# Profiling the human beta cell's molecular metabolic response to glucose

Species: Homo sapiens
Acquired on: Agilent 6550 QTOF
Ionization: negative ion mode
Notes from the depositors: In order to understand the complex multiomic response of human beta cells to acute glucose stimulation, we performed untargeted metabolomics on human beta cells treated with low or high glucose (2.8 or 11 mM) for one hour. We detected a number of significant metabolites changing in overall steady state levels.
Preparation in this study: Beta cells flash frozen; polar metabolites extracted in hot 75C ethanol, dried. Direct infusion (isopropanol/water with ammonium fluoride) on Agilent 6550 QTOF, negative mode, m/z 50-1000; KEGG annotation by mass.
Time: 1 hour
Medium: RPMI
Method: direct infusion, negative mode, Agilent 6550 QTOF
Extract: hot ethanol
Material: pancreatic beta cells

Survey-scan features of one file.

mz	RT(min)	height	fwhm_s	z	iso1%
307.079	0.26	1.2e4	6	-	-
241.216	0.26	1.2e4	18	-	-
439.135	0.26	1.2e4	5	-	-
829.592	0.26	1.2e4	7	-	-
346.055	0.26	1.2e4	6	-	-
830.598	0.26	1.2e4	6	-	-
784.552	0.26	9.9e3	5	-	-
180.934	0.28	2.0e4	9	-	-
850.609	0.28	1.7e4	9	-	-
530.965	0.28	1.6e4	19	-	-
581.208	0.28	1.3e4	5	-	-
841.572	0.28	1.2e4	6	-	-
594.961	0.28	1.1e4	16	-	-
482.078	0.28	1.0e4	5	-	-
357.039	0.28	1.0e4	6	-	-
743.579	0.28	9.8e3	6	-	-
826.604	0.29	2.9e4	12	1	49
540.051	0.29	1.8e4	8	-	-
769.554	0.29	1.7e4	4	-	-
851.680	0.29	9.7e3	7	-	-
117.928	0.30	2.3e4	12	-	-
440.090	0.30	1.8e4	6	-	-
606.072	0.30	1.8e4	7	-	-
305.076	0.30	1.6e4	8	-	-
383.048	0.30	9.7e3	6	-	-
80.964	0.30	9.2e3	17	-	-
204.929	0.30	7.8e3	6	-	-
456.062	0.30	7.6e3	4	-	-
398.102	0.31	9.4e4	6	1	17
139.007	0.31	8.2e4	18	-	-
367.104	0.31	4.9e4	4	-	-
345.087	0.31	4.3e4	8	-	-
480.138	0.31	2.4e4	5	1	32
376.120	0.31	2.2e4	8	-	-
325.081	0.31	1.6e4	7	-	-
223.028	0.31	1.6e4	20	-	-
97.931	0.31	1.4e4	12	-	-
366.108	0.31	1.3e4	3	-	-
644.958	0.31	9.6e3	13	-	-
241.055	0.31	9.0e3	16	-	-
101.924	0.31	8.2e3	5	-	-
141.020	0.31	7.7e3	15	-	-
132.923	0.32	5.4e4	13	-	-
112.985	0.32	2.2e4	12	-	-
130.992	0.32	1.8e4	18	-	-
666.450	0.32	1.7e4	7	1	38
113.926	0.32	1.6e4	12	-	-
488.236	0.32	1.5e4	9	-	-
680.465	0.32	1.2e4	6	-	-
514.261	0.32	9.5e3	4	-	-
694.957	0.32	9.4e3	14	-	-
844.945	0.32	8.3e3	12	-	-
653.438	0.32	7.4e3	6	-	-
173.118	0.32	6.6e3	15	-	-
98.939	0.32	6.4e3	9	-	-
115.920	0.34	2.4e5	13	-	-
99.925	0.34	2.3e5	13	-	-
116.928	0.34	1.9e5	14	-	-
158.975	0.34	9.6e4	11	1	15
238.948	0.34	1.1e4	15	-	-
494.968	0.34	1.1e4	12	-	-
297.242	0.34	9.9e3	17	-	-
744.951	0.34	9.7e3	13	-	-
794.948	0.34	9.5e3	17	-	-
344.978	0.34	8.8e3	15	-	-
534.226	0.35	1.9e4	10	1	46
137.027	0.35	1.6e4	15	-	-
101.933	0.35	1.6e4	13	-	-
114.932	0.35	1.3e4	17	-	-
82.978	0.35	1.2e4	17	-	-
100.933	0.36	1.2e5	14	-	-
119.924	0.36	5.8e4	17	-	-
299.034	0.36	1.2e4	15	-	-
140.960	0.36	1.2e4	16	-	-
293.197	0.36	8.3e3	15	-	-
156.980	0.36	7.8e3	6	-	-
133.923	0.36	7.6e3	9	-	-
137.035	0.36	7.6e3	12	-	-
157.087	0.36	6.3e3	14	-	-
138.964	0.36	5.5e3	13	-	-
469.943	0.37	2.5e4	18	-	-
513.273	0.37	1.9e4	9	-	-
85.007	0.37	1.5e4	17	-	-
444.971	0.37	1.1e4	17	-	-
394.974	0.37	1.0e4	14	-	-
680.955	0.37	7.9e3	12	-	-
151.039	0.37	7.1e3	15	-	-
167.036	0.37	7.0e3	16	-	-
145.087	0.37	5.9e3	14	-	-
138.023	0.38	9.9e5	20	1	9
118.924	0.38	4.8e5	17	-	-
120.923	0.38	1.6e4	16	-	-
171.102	0.38	1.1e4	17	-	-
226.013	0.40	1.3e4	14	-	-
194.988	0.40	8.5e3	14	-	-
117.019	0.40	8.2e3	16	-	-
100.951	0.41	2.1e4	19	-	-
180.989	0.41	1.8e4	19	-	-
97.975	0.41	1.4e4	17	-	-
87.004	0.41	1.3e4	19	-	-
